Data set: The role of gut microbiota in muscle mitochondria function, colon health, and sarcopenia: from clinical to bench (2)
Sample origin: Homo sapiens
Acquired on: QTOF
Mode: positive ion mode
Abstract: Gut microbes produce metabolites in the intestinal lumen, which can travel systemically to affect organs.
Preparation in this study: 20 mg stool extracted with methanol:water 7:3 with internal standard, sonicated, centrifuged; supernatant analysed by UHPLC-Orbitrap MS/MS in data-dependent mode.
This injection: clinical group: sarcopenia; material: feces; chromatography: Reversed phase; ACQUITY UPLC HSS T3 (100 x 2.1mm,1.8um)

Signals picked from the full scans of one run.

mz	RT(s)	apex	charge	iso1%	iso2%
333.176	79	3.2e2	-	-	-
236.093	79	2.8e2	-	-	-
257.149	80	5.1e2	-	-	-
240.124	80	4.6e2	-	-	-
189.123	80	1.3e3	-	-	-
195.077	80	1.2e3	-	-	-
198.087	80	6.1e2	-	-	-
185.092	80	3.0e2	-	-	-
212.098	81	8.0e2	-	-	-
140.034	81	7.1e2	-	-	-
234.085	81	6.7e2	-	-	-
182.118	81	4.7e2	-	-	-
300.153	81	4.3e2	-	-	-
283.130	81	3.6e2	-	-	-
179.117	81	3.6e2	-	-	-
237.087	81	4.3e2	-	-	-
241.120	81	3.6e2	-	-	-
160.097	82	5.9e2	-	-	-
123.044	82	5.5e2	-	-	-
260.058	82	4.4e2	-	-	-
200.128	82	4.2e2	-	-	-
267.134	82	4.1e2	-	-	-
252.084	82	1.6e3	-	-	-
212.093	82	8.1e2	-	-	-
494.209	82	4.4e2	-	-	-
96.044	83	3.7e2	-	-	-
334.979	83	2.7e2	-	-	-
179.964	83	7.7e2	-	-	-
141.066	83	4.0e2	-	-	-
203.021	83	3.9e2	-	-	-
191.022	83	3.1e2	-	-	-
229.118	84	1.1e3	-	-	-
136.062	84	4.3e2	-	-	-
166.134	84	4.2e2	-	-	-
256.118	84	3.8e2	-	-	-
289.939	84	3.4e2	-	-	-
104.993	84	3.1e2	-	-	-
61.011	84	3.0e2	-	-	-
224.128	84	1.4e3	-	-	-
151.061	84	9.1e2	-	-	-
187.155	84	9.1e2	-	-	-
211.144	84	3.6e2	-	-	-
96.962	84	3.6e2	-	-	-
280.127	84	3.3e2	-	-	-
114.092	84	3.2e2	-	-	-
200.092	84	3.1e2	-	-	-
272.122	84	2.8e2	-	-	-
130.159	84	2.5e2	-	-	-
286.175	84	2.5e2	-	-	-
111.044	85	1.4e3	-	-	-
280.164	85	1.0e3	-	-	-
150.055	85	4.8e2	-	-	-
181.025	85	4.0e2	-	-	-
206.081	85	4.0e2	-	-	-
159.076	85	3.0e2	-	-	-
61.526	85	2.9e2	-	-	-
237.123	85	2.7e2	-	-	-
159.994	85	2.7e2	-	-	-
390.177	85	6.8e2	-	-	-
210.076	85	5.9e2	-	-	-
168.064	85	5.7e2	-	-	-
189.991	85	3.0e2	-	-	-
182.091	86	1.2e3	-	-	-
253.093	86	9.0e2	-	-	-
267.098	86	5.0e2	-	-	-
94.041	86	4.7e2	-	-	-
83.050	86	4.5e2	-	-	-
218.117	86	4.5e2	-	-	-
232.096	86	3.8e2	-	-	-
119.035	86	3.5e2	-	-	-
197.012	86	3.2e2	-	-	-
375.213	86	3.1e2	-	-	-
411.234	86	9.1e2	-	-	-
159.028	86	9.0e2	-	-	-
527.159	86	7.8e2	-	-	-
160.108	86	6.7e2	-	-	-
469.239	86	6.4e2	-	-	-
397.218	86	4.6e2	-	-	-
148.060	86	4.6e2	-	-	-
236.128	86	4.0e2	-	-	-
87.044	86	3.7e2	-	-	-
257.033	86	3.6e2	-	-	-
290.170	86	3.1e2	-	-	-
108.082	86	2.6e2	-	-	-
126.022	87	6.9e2	-	-	-
130.050	87	4.7e2	-	-	-
334.160	87	3.8e2	-	-	-
168.103	87	3.3e2	-	-	-
259.201	87	8.1e2	-	-	-
181.097	87	4.4e2	-	-	-
127.956	87	2.5e2	-	-	-
166.086	88	8.8e2	-	-	-
208.097	88	7.6e2	-	-	-
140.081	88	5.8e2	-	-	-
244.129	88	4.8e2	-	-	-
226.069	88	3.0e2	-	-	-
198.062	89	8.9e2	-	-	-
110.035	89	6.7e2	-	-	-
243.134	89	4.6e2	-	-	-
173.079	89	2.9e2	-	-	-
239.138	89	1.2e3	-	-	-
306.059	89	6.6e2	-	-	-
135.030	90	1.1e3	-	-	-
304.150	90	4.7e2	-	-	-
142.954	90	3.4e2	-	-	-
290.086	90	1.5e3	-	-	-
100.974	90	2.9e2	-	-	-
311.124	91	7.2e2	-	-	-
230.150	91	5.0e2	-	-	-
78.968	91	3.1e2	-	-	-
126.999	91	2.9e2	-	-	-
70.943	91	2.6e2	-	-	-
122.964	91	2.6e2	-	-	-
174.051	91	5.4e2	-	-	-
98.962	91	4.7e2	-	-	-
231.144	92	7.7e2	-	-	-
273.097	92	6.8e2	-	-	-
82.014	92	5.3e2	-	-	-
221.128	92	2.8e2	-	-	-
273.144	92	1.5e3	1	22	-
199.028	92	1.1e3	-	-	-
295.127	92	5.2e2	-	-	-
187.087	92	4.7e2	-	-	-
302.207	92	3.3e2	-	-	-
190.945	93	1.5e3	-	-	-
248.092	93	1.1e3	-	-	-
374.065	93	9.3e2	1	39	-
271.129	93	8.7e2	-	-	-
174.149	93	7.5e2	-	-	-
205.969	93	6.1e2	-	-	-
171.050	93	5.5e2	-	-	-
126.066	93	4.8e2	-	-	-
277.041	93	4.4e2	-	-	-
67.055	93	3.4e2	-	-	-
141.065	93	3.1e2	-	-	-
303.146	93	3.0e2	-	-	-
262.023	93	1.2e3	-	-	-
256.003	93	1.0e3	1	23	-
295.079	93	7.7e2	-	-	-
91.014	93	6.9e2	-	-	-
293.113	93	5.1e2	-	-	-
294.144	93	4.9e2	-	-	-
213.992	93	4.6e2	-	-	-
260.091	93	4.3e2	-	-	-
252.122	93	3.9e2	-	-	-
111.526	93	3.8e2	-	-	-
519.174	93	3.6e2	-	-	-
69.070	94	1.6e3	-	-	-
162.044	94	1.2e3	-	-	-
275.020	94	8.3e2	-	-	-
180.056	94	6.8e2	-	-	-
81.034	94	6.2e2	-	-	-
81.070	94	4.7e2	-	-	-
205.046	94	4.5e2	-	-	-
94.041	94	3.7e2	-	-	-
222.075	94	3.6e2	-	-	-
240.124	94	3.4e2	-	-	-
347.192	94	3.2e2	-	-	-
130.087	94	2.7e2	-	-	-
243.071	94	9.5e2	-	-	-
166.050	94	8.5e2	-	-	-
56.966	94	7.9e2	-	-	-
194.118	94	7.5e2	-	-	-
214.118	94	5.7e2	-	-	-
168.064	94	5.2e2	-	-	-
296.995	94	4.3e2	-	-	-
206.043	94	4.0e2	-	-	-
220.137	94	3.7e2	-	-	-
100.018	94	3.4e2	-	-	-
167.987	94	2.9e2	-	-	-
113.963	95	8.0e2	-	-	-
190.107	95	3.9e2	-	-	-
240.054	95	3.5e2	-	-	-
213.123	95	3.5e2	-	-	-
230.102	95	3.3e2	-	-	-
337.172	95	5.4e2	-	-	-
342.155	95	3.9e2	-	-	-
398.202	95	3.6e2	-	-	-
290.138	95	2.9e2	-	-	-
267.134	96	1.5e3	-	-	-
100.944	96	5.4e2	-	-	-
164.071	96	5.0e2	-	-	-
226.108	96	3.8e2	-	-	-
281.149	96	3.3e2	-	-	-
195.117	96	2.6e2	-	-	-
297.106	96	7.7e2	-	-	-
120.080	96	6.9e2	-	-	-
192.065	96	5.1e2	-	-	-
329.128	96	3.3e2	-	-	-
279.134	96	3.1e2	-	-	-
53.020	97	7.0e2	-	-	-
151.123	97	7.0e2	-	-	-
129.055	97	5.5e2	-	-	-
257.152	97	4.2e2	-	-	-
382.149	97	7.8e2	-	-	-
217.191	97	7.8e2	-	-	-
200.091	97	7.4e2	-	-	-
125.026	97	5.7e2	-	-	-
270.181	97	5.0e2	-	-	-
181.101	97	2.9e2	-	-	-
